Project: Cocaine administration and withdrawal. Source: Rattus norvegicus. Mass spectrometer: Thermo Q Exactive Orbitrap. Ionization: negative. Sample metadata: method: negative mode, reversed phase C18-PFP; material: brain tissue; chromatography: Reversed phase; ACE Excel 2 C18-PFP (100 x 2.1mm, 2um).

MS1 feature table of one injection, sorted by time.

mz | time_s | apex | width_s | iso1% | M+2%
375.2 | 181 | 7.3e4 | 2 | 20 | 30
970.3 | 185 | 7.6e4 | 3 | 22 | -
265.1 | 185 | 2.4e5 | 2 | 15 | 7
293.1 | 186 | 1.1e5 | 2 | 14 | 9
226.0 | 188 | 1.2e5 | 2 | 18 | -
486.1 | 188 | 1.1e5 | 2 | - | -
242.0 | 189 | 9.4e5 | 2 | 14 | -
244.0 | 189 | 9.1e5 | 2 | 10 | 1
486.8 | 189 | 2.2e5 | 2 | 30 | -
484.8 | 189 | 1.3e5 | 3 | - | -
488.8 | 189 | 1.3e5 | 2 | 19 | 5
509.0 | 189 | 7.1e4 | 3 | 25 | -
528.3 | 189 | 1.2e5 | 2 | 23 | 6
946.5 | 194 | 6.4e4 | 2 | 55 | 19
337.1 | 197 | 7.1e4 | 2 | 17 | 6
850.5 | 203 | 8.1e4 | 2 | 45 | 15
935.7 | 203 | 1.2e5 | 4 | 14 | 5
935.3 | 203 | 1.4e5 | 4 | 38 | 4
895.1 | 208 | 3.8e5 | 3 | 23 | 4
850.7 | 208 | 2.1e5 | 3 | 32 | 5
952.1 | 208 | 9.8e4 | 3 | 30 | 9
596.6 | 208 | 6.6e4 | 2 | - | -
723.3 | 212 | 1.1e5 | 2 | - | -
774.1 | 212 | 8.9e4 | 3 | 16 | -
451.4 | 217 | 1.4e5 | 2 | 34 | 6
513.1 | 217 | 7.3e4 | 2 | 36 | 10
881.7 | 224 | 6.3e4 | 2 | 11 | -
614.9 | 229 | 6.5e4 | 2 | 12 | -
869.5 | 229 | 8.0e4 | 3 | 62 | 14
665.8 | 231 | 6.4e4 | 2 | 25 | -
596.9 | 235 | 1.1e5 | 3 | 3 | -
796.1 | 235 | 6.8e4 | 3 | 7 | -
158.2 | 244 | 2.4e6 | 2 | 9 | 1
157.3 | 244 | 4.9e5 | 2 | - | -
156.2 | 245 | 7.0e4 | 2 | - | -
509.3 | 247 | 1.2e5 | 2 | 26 | 8
487.3 | 247 | 1.1e6 | 2 | 27 | 5
243.3 | 247 | 3.5e5 | 2 | 5 | -
975.4 | 247 | 1.2e5 | 2 | 54 | 18
997.4 | 247 | 7.0e4 | 2 | 50 | -
283.2 | 248 | 2.0e5 | 2 | 20 | 3
410.3 | 250 | 6.7e4 | 2 | 26 | 7
444.3 | 250 | 1.0e5 | 2 | 30 | -
285.2 | 264 | 5.0e5 | 2 | 19 | 2
309.2 | 267 | 9.3e4 | 2 | 19 | 8
471.4 | 267 | 7.8e4 | 2 | 23 | -
471.3 | 271 | 1.3e5 | 2 | 25 | 6
333.2 | 272 | 2.2e5 | 2 | 24 | 5
335.3 | 277 | 7.7e4 | 2 | 21 | 16
239.1 | 278 | 7.1e4 | 2 | 17 | -
293.2 | 279 | 6.0e5 | 2 | 18 | 3
311.3 | 280 | 9.6e5 | 2 | 20 | 3
155.2 | 280 | 8.4e4 | 2 | - | -
333.3 | 280 | 7.9e4 | 2 | 23 | -
243.2 | 281 | 1.5e5 | 2 | 13 | -
335.2 | 283 | 6.8e4 | 2 | 20 | 5
380.0 | 289 | 1.2e5 | 2 | 29 | -
422.3 | 289 | 1.2e5 | 2 | 27 | 10
313.3 | 292 | 5.0e5 | 2 | 18 | 4
277.2 | 292 | 6.6e4 | 2 | 20 | -
361.3 | 293 | 9.2e4 | 2 | 20 | -
190.3 | 294 | 6.3e6 | 2 | 10 | 1
189.3 | 294 | 1.3e6 | 2 | - | -
241.2 | 294 | 7.8e5 | 3 | 14 | 3
188.3 | 294 | 2.1e5 | 1 | - | -
215.2 | 294 | 9.0e4 | 2 | 12 | -
422.3 | 297 | 1.0e5 | 2 | 24 | 10
412.9 | 299 | 7.9e4 | 1 | 11 | 12
514.3 | 299 | 2.0e5 | 2 | 30 | 13
243.2 | 300 | 2.5e5 | 2 | 15 | -
241.2 | 301 | 3.3e5 | 2 | 15 | -
407.3 | 301 | 1.3e6 | 2 | 26 | 4
837.6 | 301 | 2.1e5 | 2 | 52 | -
815.4 | 301 | 1.7e5 | 2 | 59 | 22
491.0 | 301 | 9.3e4 | 2 | 36 | 10
223.2 | 302 | 1.1e5 | 2 | 16 | -
243.2 | 303 | 1.9e6 | 2 | 14 | 2
221.2 | 304 | 2.3e6 | 2 | 14 | -
269.2 | 304 | 3.2e5 | 3 | 21 | -
277.1 | 305 | 5.0e5 | 2 | 16 | -
255.2 | 305 | 1.8e5 | 2 | 17 | -
197.2 | 305 | 1.7e5 | 2 | 16 | -
327.3 | 305 | 6.9e4 | 2 | 25 | -
249.2 | 306 | 2.3e5 | 2 | 17 | -
315.3 | 307 | 6.5e4 | 2 | - | -
659.3 | 307 | 3.4e5 | 2 | 32 | -
241.2 | 307 | 2.4e5 | 2 | 15 | -
681.3 | 307 | 1.2e5 | 2 | 40 | -
635.3 | 308 | 1.8e6 | 2 | 24 | 8
271.3 | 308 | 7.0e5 | 3 | 18 | 3
317.2 | 308 | 3.8e5 | 2 | 24 | -
657.3 | 308 | 3.0e5 | 2 | 36 | -
295.3 | 308 | 3.0e5 | 3 | 18 | -
391.3 | 309 | 2.5e5 | 1 | 30 | 7
267.3 | 309 | 9.0e4 | 2 | 20 | -
319.3 | 309 | 8.1e4 | 5 | - | -
223.2 | 310 | 3.6e6 | 1 | 14 | 2
470.5 | 310 | 1.1e5 | 1 | - | -
293.2 | 310 | 8.2e4 | 6 | - | -
283.3 | 310 | 6.5e4 | 3 | 17 | -
247.2 | 310 | 1.6e7 | 1 | 16 | 2
494.9 | 310 | 5.5e5 | 1 | 25 | -
211.2 | 310 | 5.2e5 | 1 | 16 | -
199.2 | 311 | 2.4e6 | 2 | 15 | 2
661.3 | 311 | 1.4e6 | 2 | 28 | -
297.3 | 311 | 1.2e6 | 2 | 23 | -
683.3 | 311 | 3.3e5 | 2 | 22 | -
330.3 | 311 | 2.3e5 | 2 | - | -
263.2 | 311 | 6.9e4 | 2 | 29 | -
285.3 | 311 | 1.3e5 | 2 | - | -
445.2 | 312 | 7.9e4 | 2 | 34 | -
397.2 | 312 | 6.3e4 | 2 | - | -
261.3 | 313 | 1.8e5 | 2 | 20 | -
457.5 | 313 | 8.5e4 | 2 | 39 | -
225.2 | 313 | 2.1e7 | 2 | 15 | 2
450.9 | 313 | 5.0e5 | 2 | - | -
663.3 | 313 | 2.5e5 | 2 | 24 | 4
685.3 | 313 | 1.1e5 | 2 | 28 | -
265.2 | 313 | 8.7e4 | 2 | 24 | -
450.0 | 313 | 7.4e4 | 2 | - | -
297.3 | 314 | 1.5e6 | 2 | - | -
474.9 | 314 | 9.3e5 | 2 | 34 | 7
474.2 | 314 | 3.2e5 | 1 | - | -
332.4 | 314 | 1.4e5 | 5 | - | -
522.8 | 314 | 1.3e5 | 1 | 13 | -
286.2 | 314 | 1.2e5 | 2 | - | -
547.1 | 314 | 1.1e5 | 2 | - | -
249.2 | 314 | 3.5e7 | 2 | 17 | -
438.9 | 314 | 8.0e5 | 2 | - | -
498.1 | 314 | 6.4e5 | 3 | - | -
463.9 | 314 | 2.7e5 | 2 | - | -
273.1 | 314 | 2.0e5 | 2 | 13 | -
501.3 | 314 | 1.5e5 | 2 | - | -
294.9 | 314 | 1.4e5 | 1 | - | -
464.8 | 314 | 1.4e5 | 2 | - | -
213.2 | 315 | 4.5e7 | 2 | 13 | 1
299.3 | 315 | 6.0e6 | 2 | 22 | 2
428.0 | 315 | 5.1e5 | 2 | - | -
591.3 | 315 | 3.2e5 | 2 | 46 | -
237.2 | 315 | 2.9e5 | 3 | 11 | -
498.4 | 315 | 1.6e5 | 3 | - | -
438.4 | 315 | 1.3e5 | 3 | - | -
259.0 | 315 | 1.0e5 | 1 | 14 | -
548.5 | 315 | 8.3e4 | 2 | - | -
293.3 | 315 | 1.2e5 | 2 | - | -
567.3 | 315 | 9.4e4 | 2 | - | -
331.3 | 315 | 4.1e5 | 7 | - | -
399.1 | 315 | 1.9e5 | 3 | - | -
524.7 | 315 | 1.4e5 | 2 | - | -
488.9 | 315 | 8.3e4 | 2 | - | -
275.2 | 316 | 2.1e7 | 1 | 19 | -
550.8 | 316 | 6.0e5 | 2 | 39 | -
321.0 | 316 | 7.5e4 | 1 | - | -
526.7 | 316 | 7.7e5 | 1 | 34 | -
311.2 | 316 | 6.4e5 | 2 | 23 | 8
263.3 | 316 | 5.1e5 | 2 | 19 | -
287.2 | 316 | 3.5e5 | 1 | 16 | -
542.3 | 316 | 2.6e5 | 2 | 29 | -
269.3 | 316 | 1.5e5 | 2 | - | -
345.4 | 316 | 1.3e5 | 6 | - | -
251.2 | 317 | 2.5e7 | 2 | 18 | -
239.2 | 317 | 7.9e6 | 2 | 16 | 2
617.3 | 317 | 3.4e6 | 1 | 28 | -
502.9 | 317 | 7.2e5 | 1 | - | -
291.2 | 317 | 5.2e5 | 1 | 17 | -
518.2 | 317 | 4.2e5 | 2 | 26 | -
490.9 | 317 | 3.7e5 | 2 | 40 | -
502.3 | 317 | 3.2e5 | 1 | - | -
281.3 | 317 | 2.9e5 | 2 | 23 | 21
257.3 | 317 | 1.2e5 | 1 | - | -
254.4 | 317 | 9.2e6 | 1 | 17 | 3
593.3 | 317 | 4.2e6 | 2 | 30 | -
354.4 | 317 | 7.5e4 | 3 | - | -
227.2 | 317 | 3.9e7 | 1 | 14 | 1
478.9 | 317 | 1.1e6 | 1 | - | -
482.2 | 317 | 1.1e6 | 2 | - | -
289.3 | 317 | 9.8e4 | 3 | - | -
509.5 | 317 | 9.1e4 | 1 | - | -
583.1 | 317 | 8.2e4 | 2 | - | -
445.5 | 317 | 6.5e4 | 4 | - | -
454.9 | 318 | 2.4e6 | 1 | 25 | 5
494.2 | 318 | 1.2e6 | 2 | 19 | -
504.1 | 318 | 5.9e5 | 2 | - | -
552.4 | 318 | 3.2e5 | 2 | - | -
348.2 | 318 | 6.5e4 | 2 | - | -
301.2 | 318 | 8.9e7 | 2 | 20 | 3
602.7 | 318 | 2.2e7 | 2 | 36 | 7
569.3 | 318 | 1.3e7 | 2 | 29 | 5
505.0 | 318 | 2.3e6 | 2 | - | -
323.0 | 318 | 1.9e5 | 2 | - | -
421.4 | 318 | 1.1e5 | 3 | - | -
893.0 | 318 | 1.0e5 | 3 | - | -
625.5 | 318 | 1.0e5 | 2 | - | -
385.1 | 318 | 1.0e5 | 2 | - | -
894.3 | 318 | 8.1e4 | 2 | - | -
517.3 | 318 | 7.5e4 | 4 | - | -
277.2 | 318 | 4.8e7 | 2 | 17 | 2
578.7 | 318 | 9.6e6 | 2 | - | -
266.2 | 318 | 2.1e5 | 2 | - | -
626.5 | 318 | 7.0e4 | 2 | - | -
